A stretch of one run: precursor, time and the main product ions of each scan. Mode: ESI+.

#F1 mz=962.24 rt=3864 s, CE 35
498.705: 19; 758.349: 36; 789.736: 15; 828.782: 57; 832.665: 92; 841.571: 67; 907.475: 100; 929.672: 17; 944.772: 26

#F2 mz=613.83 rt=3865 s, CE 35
279.213: 6; 300.150: 12; 325.960: 7; 339.362: 9; 361.808: 59; 395.088: 23; 411.308: 25; 414.196: 12; 415.752: 22; 421.297: 40; 424.170: 14; 433.283: 23; 434.312: 6; 453.135: 37; 462.345: 18; 488.218: 10; 495.124: 23; 501.247: 25; 513.110: 13; 522.015: 27; 537.227: 7; 539.519: 32; 544.097: 15; 553.748: 22; 558.522: 9; 565.213: 32; 569.243: 47; 571.528: 9; 576.571: 20; 578.632: 46; 580.469: 18; 586.402: 22; 595.350: 83; 596.239: 100; 596.973: 27; 604.341: 43

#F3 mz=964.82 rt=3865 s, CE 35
447.132: 34; 702.264: 46; 783.740: 79; 819.182: 21; 878.098: 100; 895.791: 70

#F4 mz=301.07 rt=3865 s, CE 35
284.200: 2; 286.131: 12; 287.108: 100; 288.178: 11

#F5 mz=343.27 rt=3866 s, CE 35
199.198: 3; 253.133: 5; 259.145: 3; 283.118: 3; 301.353: 3; 312.223: 2; 325.239: 100; 334.389: 3

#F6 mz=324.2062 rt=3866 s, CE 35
268.192: 100

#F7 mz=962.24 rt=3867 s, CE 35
901.254: 100; 924.717: 26

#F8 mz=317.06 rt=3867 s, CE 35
139.044: 3; 165.027: 2; 257.116: 7; 271.214: 4; 274.163: 2; 285.163: 17; 286.093: 2; 288.177: 2; 299.145: 7; 302.161: 100; 303.142: 7; 307.878: 3

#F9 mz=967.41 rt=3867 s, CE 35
752.427: 23; 936.977: 100

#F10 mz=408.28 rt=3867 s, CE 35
152.964: 41; 193.136: 40; 211.772: 43; 213.835: 23; 255.237: 39; 271.109: 50; 277.931: 17; 290.256: 29; 292.089: 37; 309.013: 16; 330.285: 23; 332.092: 55; 341.280: 25; 346.373: 24; 348.269: 43; 349.297: 25; 349.994: 22; 351.282: 40; 362.226: 27; 363.139: 11; 364.221: 97; 372.310: 31; 377.403: 19; 380.408: 35; 381.402: 23; 389.693: 93; 391.435: 100; 393.364: 44

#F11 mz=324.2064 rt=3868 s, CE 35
212.068: 3; 268.208: 100

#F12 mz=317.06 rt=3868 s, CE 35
151.120: 4; 164.996: 6; 256.994: 3; 261.205: 4; 271.089: 5; 274.283: 3; 285.086: 28; 286.104: 3; 288.131: 2; 299.187: 5; 302.095: 100; 303.177: 12

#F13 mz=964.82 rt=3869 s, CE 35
641.289: 21; 654.055: 26; 664.107: 16; 843.296: 28; 884.234: 43; 889.246: 42; 896.703: 64; 920.349: 100; 929.335: 57; 947.257: 9; 948.302: 16

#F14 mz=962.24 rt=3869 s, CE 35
716.358: 100; 863.992: 80; 907.761: 57; 920.627: 54

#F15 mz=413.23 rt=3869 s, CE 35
189.106: 25; 278.946: 74; 282.315: 81; 308.932: 28; 311.172: 57; 350.054: 76; 352.936: 21; 395.373: 100

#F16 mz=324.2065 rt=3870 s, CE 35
268.167: 100; 306.255: 5

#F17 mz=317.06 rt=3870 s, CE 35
152.954: 3; 165.131: 4; 239.283: 2; 256.983: 8; 261.108: 3; 273.856: 2; 275.845: 2; 285.152: 25; 286.310: 3; 287.946: 3; 289.243: 4; 298.352: 4; 299.205: 5; 302.074: 100; 303.177: 10

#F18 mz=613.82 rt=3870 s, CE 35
204.791: 20; 235.299: 32; 319.091: 37; 395.455: 45; 485.652: 26; 576.183: 23; 595.297: 100

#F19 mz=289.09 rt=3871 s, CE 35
88.100: 9; 106.011: 3; 114.865: 7; 127.002: 39; 145.058: 18; 156.910: 4; 169.196: 5; 182.936: 8; 200.153: 18; 201.112: 8; 213.170: 3; 223.037: 23; 235.050: 4; 243.183: 14; 244.955: 4; 253.146: 15; 254.142: 4; 271.109: 100; 272.194: 3; 280.160: 22

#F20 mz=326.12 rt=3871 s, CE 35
148.945: 12; 151.883: 3; 162.983: 5; 170.165: 4; 189.027: 6; 215.068: 26; 230.197: 5; 232.943: 7; 246.864: 4; 253.920: 8; 262.058: 3; 264.179: 8; 268.288: 29; 269.207: 100; 270.201: 18; 272.087: 13; 283.169: 5; 284.252: 5; 289.811: 37; 298.274: 3; 308.219: 41; 309.258: 11; 324.030: 4

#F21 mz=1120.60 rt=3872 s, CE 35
636.679: 46; 878.193: 13; 983.578: 22; 1039.231: 21; 1066.503: 77; 1075.952: 100; 1104.382: 27

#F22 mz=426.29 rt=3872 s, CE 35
162.987: 3; 243.000: 4; 245.296: 3; 255.257: 12; 257.270: 7; 260.958: 3; 272.145: 11; 280.244: 13; 286.724: 8; 299.063: 23; 300.219: 11; 311.153: 13; 313.052: 9; 326.105: 17; 327.252: 3; 333.179: 17; 335.020: 8; 345.338: 5; 350.935: 6; 355.152: 18; 365.381: 2; 380.162: 12; 382.097: 3; 383.249: 3; 384.245: 12; 385.172: 9; 386.372: 19; 389.959: 17; 399.153: 26; 408.297: 100; 409.410: 35; 411.971: 4

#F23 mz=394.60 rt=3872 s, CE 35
154.078: 7; 226.107: 7; 243.049: 7; 243.910: 3; 253.250: 3; 295.226: 6; 319.282: 3; 321.241: 2; 330.911: 5; 337.305: 3; 344.824: 4; 349.280: 3; 350.243: 4; 352.872: 4; 356.045: 3; 359.206: 5; 360.069: 10; 363.204: 5; 364.010: 8; 367.096: 4; 377.335: 100; 385.154: 7

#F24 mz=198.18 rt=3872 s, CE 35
67.046: 6; 71.885: 37; 77.005: 17; 83.032: 15; 85.005: 18; 86.021: 15; 92.889: 37; 95.045: 52; 96.926: 76; 107.069: 48; 110.068: 22; 110.945: 29; 114.013: 60; 115.975: 28; 121.049: 11; 124.048: 8; 125.016: 13; 126.158: 20; 126.938: 8; 128.068: 11; 132.913: 14; 137.161: 15; 151.076: 21; 156.809: 7; 179.901: 100; 181.157: 69

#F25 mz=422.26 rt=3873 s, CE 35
143.848: 11; 175.214: 14; 188.171: 8; 195.173: 10; 197.018: 25; 210.900: 18; 227.044: 15; 231.144: 8; 240.948: 5; 245.021: 13; 249.720: 6; 270.302: 11; 272.983: 52; 275.102: 24; 279.131: 19; 281.049: 6; 296.268: 6; 301.336: 6; 324.311: 19; 332.152: 22; 337.133: 18; 342.236: 9; 355.357: 5; 362.285: 6; 369.294: 21; 373.357: 16; 374.873: 20; 380.364: 8; 380.971: 8; 386.114: 21; 386.887: 31; 390.786: 17; 393.819: 8; 403.486: 29; 404.366: 100; 405.139: 52

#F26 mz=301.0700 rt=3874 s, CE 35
283.167: 2; 286.102: 100; 287.181: 10

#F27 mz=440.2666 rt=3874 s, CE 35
157.069: 4; 169.003: 12; 175.085: 8; 177.991: 20; 184.890: 10; 201.168: 18; 211.099: 5; 217.139: 8; 219.237: 12; 239.302: 10; 248.307: 11; 251.216: 5; 252.295: 6; 261.268: 8; 296.187: 16; 309.054: 29; 311.072: 12; 332.251: 16; 341.111: 14; 350.217: 7; 365.977: 8; 373.224: 18; 377.129: 6; 384.955: 58; 387.142: 29; 391.269: 47; 397.258: 16; 398.234: 29; 398.969: 22; 404.419: 38; 405.170: 11; 409.019: 49; 418.433: 29; 421.971: 100; 423.017: 36; 423.722: 12

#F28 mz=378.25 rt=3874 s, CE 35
111.133: 10; 118.979: 7; 123.036: 6; 137.158: 20; 138.963: 27; 141.092: 12; 141.988: 9; 146.933: 18; 148.965: 8; 153.084: 20; 154.982: 11; 164.986: 20; 203.219: 7; 205.087: 6; 215.235: 18; 249.280: 13; 254.770: 23; 275.190: 23; 278.279: 18; 284.099: 19; 297.215: 12; 306.276: 10; 311.829: 6; 320.311: 13; 326.151: 9; 326.902: 6; 331.298: 14; 333.167: 16; 335.408: 7; 342.806: 53; 348.257: 7; 349.938: 6; 360.141: 68; 361.243: 100; 363.438: 21; 369.328: 51

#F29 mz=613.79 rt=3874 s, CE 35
354.391: 35; 373.734: 100; 389.261: 45; 596.164: 52

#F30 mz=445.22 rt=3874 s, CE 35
225.105: 12; 227.039: 8; 237.107: 5; 253.218: 14; 265.058: 4; 273.151: 28; 281.041: 4; 292.303: 10; 297.142: 8; 299.216: 5; 299.940: 8; 300.991: 28; 303.155: 17; 308.038: 10; 315.231: 27; 317.090: 14; 325.244: 6; 329.272: 4; 330.117: 8; 331.012: 12; 341.171: 5; 343.116: 5; 345.352: 5; 357.226: 10; 358.944: 5; 372.981: 6; 384.296: 12; 396.104: 8; 398.896: 100; 401.139: 8; 408.436: 4; 411.344: 18; 412.948: 28; 427.080: 67; 427.823: 5; 429.008: 14

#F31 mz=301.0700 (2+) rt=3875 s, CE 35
283.170: 3; 286.078: 100; 287.166: 11

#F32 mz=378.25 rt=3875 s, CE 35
153.132: 4; 155.051: 11; 169.075: 7; 173.021: 5; 183.145: 7; 184.886: 5; 187.065: 5; 192.007: 5; 193.128: 12; 195.070: 15; 198.168: 37; 208.177: 6; 219.131: 6; 228.217: 5; 253.315: 13; 255.172: 6; 257.050: 5; 265.280: 10; 287.089: 9; 288.245: 32; 290.159: 16; 291.949: 17; 295.103: 6; 315.993: 4; 317.258: 21; 325.175: 15; 330.055: 5; 333.329: 8; 336.933: 22; 342.059: 39; 342.965: 35; 346.380: 8; 347.194: 6; 360.204: 100; 361.125: 70; 368.879: 12

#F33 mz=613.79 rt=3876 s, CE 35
212.790: 17; 258.182: 12; 282.158: 19; 341.304: 21; 401.459: 18; 411.298: 21; 412.121: 18; 427.150: 11; 432.072: 42; 433.102: 31; 437.130: 12; 442.887: 15; 465.165: 42; 467.767: 12; 469.080: 36; 484.238: 27; 493.098: 11; 499.267: 39; 513.436: 21; 514.567: 43; 517.210: 20; 522.884: 17; 540.001: 33; 544.047: 13; 547.399: 23; 550.197: 37; 551.368: 31; 554.124: 27; 556.323: 15; 564.989: 11; 567.696: 24; 595.378: 100; 596.046: 36; 596.718: 19; 599.073: 15; 604.376: 36

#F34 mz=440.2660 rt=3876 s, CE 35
140.890: 4; 162.159: 4; 173.057: 4; 174.165: 6; 177.980: 9; 200.186: 8; 203.064: 5; 206.999: 8; 215.118: 4; 222.929: 3; 241.756: 6; 263.121: 20; 265.328: 7; 273.343: 4; 275.298: 5; 277.347: 4; 309.167: 6; 341.039: 8; 350.013: 11; 351.186: 12; 359.902: 5; 377.257: 6; 380.403: 6; 381.738: 6; 393.389: 4; 394.389: 4; 396.349: 6; 399.283: 15; 404.195: 8; 405.191: 12; 421.236: 4; 422.387: 100; 423.475: 16; 424.695: 8; 425.362: 12; 431.087: 9

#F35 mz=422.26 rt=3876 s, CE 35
147.094: 22; 161.100: 6; 164.881: 19; 169.940: 19; 187.224: 9; 191.136: 21; 203.161: 16; 257.182: 12; 261.120: 8; 267.868: 16; 271.000: 8; 287.984: 23; 315.218: 7; 320.212: 13; 323.023: 13; 334.195: 10; 355.667: 18; 373.024: 9; 381.196: 6; 386.003: 66; 387.152: 66; 403.975: 100; 405.052: 70; 408.325: 8

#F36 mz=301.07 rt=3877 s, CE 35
283.239: 3; 286.083: 100; 287.227: 8

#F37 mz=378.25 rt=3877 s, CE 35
133.030: 11; 136.867: 9; 145.921: 7; 147.082: 9; 148.911: 9; 150.118: 9; 151.006: 8; 170.791: 19; 181.172: 22; 182.933: 10; 192.799: 7; 196.033: 6; 204.954: 10; 207.178: 12; 209.041: 8; 214.905: 14; 216.806: 8; 223.259: 6; 225.157: 10; 242.983: 23; 258.086: 7; 269.095: 25; 279.289: 10; 288.354: 22; 306.079: 6; 310.174: 8; 312.221: 10; 318.319: 14; 322.040: 10; 325.136: 7; 332.780: 11; 333.936: 11; 342.972: 50; 357.170: 25; 360.144: 56; 360.973: 100

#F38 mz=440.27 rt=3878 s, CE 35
129.996: 9; 159.075: 7; 178.011: 15; 185.119: 10; 216.239: 6; 261.319: 8; 263.182: 9; 274.939: 5; 277.248: 12; 279.249: 6; 290.132: 6; 307.317: 5; 314.052: 15; 325.303: 7; 326.086: 7; 333.289: 9; 338.780: 11; 350.322: 9; 353.143: 9; 356.079: 8; 357.760: 6; 359.030: 15; 362.259: 22; 370.131: 6; 380.250: 5; 381.063: 9; 387.141: 13; 394.279: 19; 395.211: 5; 401.176: 9; 403.344: 6; 412.217: 37; 413.417: 7; 421.311: 55; 422.225: 100; 423.257: 11

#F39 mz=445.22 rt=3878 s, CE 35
171.974: 6; 184.151: 40; 185.047: 5; 209.134: 13; 224.266: 20; 251.150: 19; 253.944: 9; 256.916: 5; 259.224: 6; 262.969: 14; 297.100: 7; 301.334: 21; 305.208: 8; 309.120: 5; 311.079: 24; 317.239: 11; 323.382: 8; 329.159: 21; 330.327: 17; 331.341: 5; 334.075: 13; 353.344: 9; 355.253: 70; 356.427: 13; 357.054: 12; 361.179: 10; 368.958: 14; 369.778: 8; 371.951: 6; 387.205: 15; 397.950: 12; 398.959: 100; 418.444: 10; 422.697: 19; 427.250: 82; 428.146: 12

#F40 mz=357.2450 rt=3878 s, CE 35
315.987: 2; 321.182: 7; 339.230: 100

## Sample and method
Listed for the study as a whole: food metagenome, blank sample
Mass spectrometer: LTQ-FT (Thermo Fisher Scientific)
This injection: food: Honey; organism: food metagenome
Dataset: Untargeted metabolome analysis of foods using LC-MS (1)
